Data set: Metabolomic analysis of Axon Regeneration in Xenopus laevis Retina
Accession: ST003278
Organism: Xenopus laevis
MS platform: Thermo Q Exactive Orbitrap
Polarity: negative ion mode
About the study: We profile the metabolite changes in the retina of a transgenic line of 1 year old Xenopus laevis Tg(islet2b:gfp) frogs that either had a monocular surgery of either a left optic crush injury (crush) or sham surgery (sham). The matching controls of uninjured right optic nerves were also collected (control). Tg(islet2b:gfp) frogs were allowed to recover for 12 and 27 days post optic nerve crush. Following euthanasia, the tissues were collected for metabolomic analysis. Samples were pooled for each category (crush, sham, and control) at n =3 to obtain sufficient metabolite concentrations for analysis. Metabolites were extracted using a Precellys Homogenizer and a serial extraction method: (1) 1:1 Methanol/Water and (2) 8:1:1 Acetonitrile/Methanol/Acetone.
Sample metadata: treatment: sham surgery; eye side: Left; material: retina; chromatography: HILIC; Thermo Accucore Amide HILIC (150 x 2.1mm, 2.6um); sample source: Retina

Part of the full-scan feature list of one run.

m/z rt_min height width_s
113.988 13.06 3.0e3 6
188.971 13.06 2.2e3 8
187.860 13.13 8.4e3 4
134.865 13.18 3.8e4 4
158.846 13.18 3.7e4 4
257.819 13.18 2.9e4 4
255.822 13.18 2.8e4 4
136.862 13.18 2.8e4 4
219.855 13.18 2.5e4 4
221.852 13.18 2.4e4 4
161.842 13.18 1.9e4 4
166.832 13.18 1.6e4 4
189.858 13.18 1.5e4 4
136.861 13.18 1.1e4 4
123.901 13.18 1.1e4 5
259.816 13.18 8.5e3 5
155.873 13.18 5.7e3 5
159.844 13.18 4.5e3 4
180.972 13.27 2.0e4 3
127.000 13.27 1.4e4 4
187.860 13.27 1.3e4 3
205.839 13.31 4.3e4 4
207.836 13.31 4.3e4 5
84.950 13.31 4.1e4 4
173.091 13.31 4.0e4 4
128.959 13.31 3.9e4 4
235.084 13.31 3.7e4 5
82.971 13.31 3.4e4 4
166.832 13.31 3.3e4 4
189.857 13.31 3.0e4 5
170.870 13.31 2.9e4 6
248.961 13.31 2.7e4 4
258.047 13.31 2.5e4 4
123.901 13.31 2.1e4 6
136.861 13.31 2.0e4 4
190.928 13.31 1.9e4 7
102.956 13.31 1.8e4 4
209.833 13.31 1.8e4 5
204.944 13.31 1.7e4 7
119.034 13.31 1.7e4 6
223.849 13.31 1.7e4 6
381.160 13.31 1.5e4 4
180.899 13.31 1.4e4 10
155.873 13.31 1.0e4 6
170.944 13.31 1.0e4 12
125.899 13.31 1.0e4 7
129.975 13.31 9.9e3 4
194.988 13.31 9.5e3 5
118.930 13.31 9.0e3 6
186.883 13.31 8.7e3 7
330.964 13.31 8.6e3 6
194.915 13.31 8.4e3 7
421.227 13.31 8.2e3 5
262.976 13.31 8.2e3 4
196.947 13.31 8.2e3 7
125.898 13.31 7.9e3 7
177.844 13.31 7.4e3 7
148.006 13.31 7.3e3 6
140.912 13.31 7.3e3 6
189.931 13.31 6.8e3 24
119.946 13.31 6.5e3 5
203.947 13.31 6.3e3 7
238.932 13.31 6.3e3 5
126.880 13.31 6.2e3 7
218.960 13.31 6.0e3 7
179.841 13.31 5.6e3 6
182.896 13.31 5.2e3 7
142.909 13.31 5.1e3 6
146.938 13.31 5.0e3 7
146.965 13.31 4.6e3 7
191.855 13.31 4.5e3 7
116.003 13.31 4.5e3 7
248.887 13.31 4.3e3 10
120.927 13.31 4.0e3 7
188.971 13.31 3.8e3 10
258.916 13.31 3.8e3 7
167.931 13.31 3.2e3 8
398.951 13.31 2.8e3 7
232.109 13.31 2.6e3 21
174.864 13.31 2.4e3 7
112.985 13.34 3.8e4 7
134.864 13.36 3.0e4 4
187.860 13.36 1.2e4 6
96.959 13.38 2.6e3 15
134.864 13.43 3.8e4 4
82.971 13.43 3.7e4 4
94.989 13.43 8.1e3 5
96.986 13.43 2.1e3 15
219.855 13.48 4.7e4 3
221.852 13.48 4.5e4 3
158.846 13.48 3.4e4 3
128.959 13.48 2.8e4 5
102.956 13.48 2.5e4 3
119.034 13.48 1.8e4 4
223.849 13.48 1.6e4 5
104.953 13.48 1.0e4 9
93.007 13.48 1.0e4 12
171.870 13.48 3.3e3 9
157.871 13.48 3.0e3 14
96.921 13.48 2.9e3 7
203.844 13.48 2.5e3 5
225.846 13.48 2.3e3 14
259.816 13.50 4.4e4 5
439.684 13.50 3.7e4 5
235.084 13.50 3.4e4 3
127.000 13.50 3.3e4 4
441.682 13.50 3.2e4 5
84.950 13.50 3.1e4 4
161.842 13.50 3.1e4 4
248.961 13.50 3.0e4 4
123.901 13.50 2.5e4 5
166.832 13.50 2.4e4 3
92.006 13.50 2.3e4 3
187.860 13.50 2.3e4 4
159.844 13.50 2.2e4 4
163.839 13.50 2.0e4 5
136.861 13.50 1.9e4 4
170.870 13.50 1.8e4 5
209.833 13.50 1.7e4 4
381.160 13.50 1.6e4 5
437.688 13.50 1.5e4 7
92.927 13.50 1.5e4 12
189.858 13.50 1.4e4 3
262.976 13.50 1.3e4 5
190.928 13.50 1.3e4 7
94.924 13.50 1.3e4 4
194.988 13.50 1.2e4 5
203.799 13.50 1.2e4 5
162.842 13.50 1.1e4 4
124.006 13.50 1.1e4 5
125.899 13.50 1.1e4 6
421.227 13.50 1.1e4 5
119.946 13.50 1.1e4 5
316.948 13.50 1.1e4 7
129.975 13.50 1.1e4 3
286.081 13.50 1.0e4 5
118.930 13.50 1.0e4 6
170.944 13.50 1.0e4 12
186.103 13.50 9.7e3 5
172.867 13.50 9.5e3 4
155.873 13.50 9.4e3 5
467.716 13.50 9.2e3 10
330.964 13.50 9.0e3 10
135.970 13.50 8.9e3 5
148.006 13.50 8.7e3 9
200.119 13.50 7.7e3 6
258.819 13.50 7.7e3 10
179.902 13.50 7.7e3 9
125.898 13.50 7.5e3 8
256.822 13.50 7.5e3 10
214.135 13.50 7.3e3 7
108.901 13.50 7.2e3 6
238.932 13.50 7.0e3 9
264.935 13.50 6.9e3 14
196.947 13.50 6.8e3 5
142.909 13.50 6.6e3 5
150.886 13.50 6.4e3 10
182.022 13.50 6.4e3 17
253.827 13.50 6.4e3 10
152.883 13.50 6.4e3 8
179.841 13.50 6.3e3 8
116.003 13.50 6.2e3 8
471.710 13.50 6.2e3 10
107.993 13.50 6.0e3 4
169.873 13.50 5.6e3 5
158.990 13.50 5.4e3 5
434.580 13.50 5.3e3 10
332.922 13.50 5.3e3 9
384.936 13.50 5.2e3 14
465.719 13.50 5.1e3 7
173.084 13.50 5.0e3 5
110.898 13.50 4.9e3 12
250.112 13.50 4.9e3 7
228.994 13.50 4.8e3 8
222.080 13.50 4.7e3 5
236.096 13.50 4.7e3 13
279.867 13.50 4.6e3 10
188.897 13.50 4.6e3 7
413.650 13.50 4.2e3 8
146.965 13.50 4.2e3 10
150.941 13.50 4.2e3 5
121.943 13.50 4.1e3 13
118.000 13.50 3.8e3 9
127.896 13.50 3.7e3 9
223.798 13.50 3.6e3 14
436.577 13.50 3.3e3 10
162.902 13.50 3.3e3 7
344.980 13.50 3.2e3 7
306.919 13.50 3.2e3 7
416.609 13.50 3.1e3 7
144.034 13.50 2.7e3 14
142.974 13.50 2.6e3 10
305.964 13.50 2.6e3 7
278.950 13.50 2.5e3 9
415.647 13.50 2.2e3 5
142.896 13.50 2.2e3 13
87.713 13.50 2.2e3 7
134.894 13.53 1.8e4 4
116.927 13.53 7.2e3 8
153.868 13.53 5.8e3 8
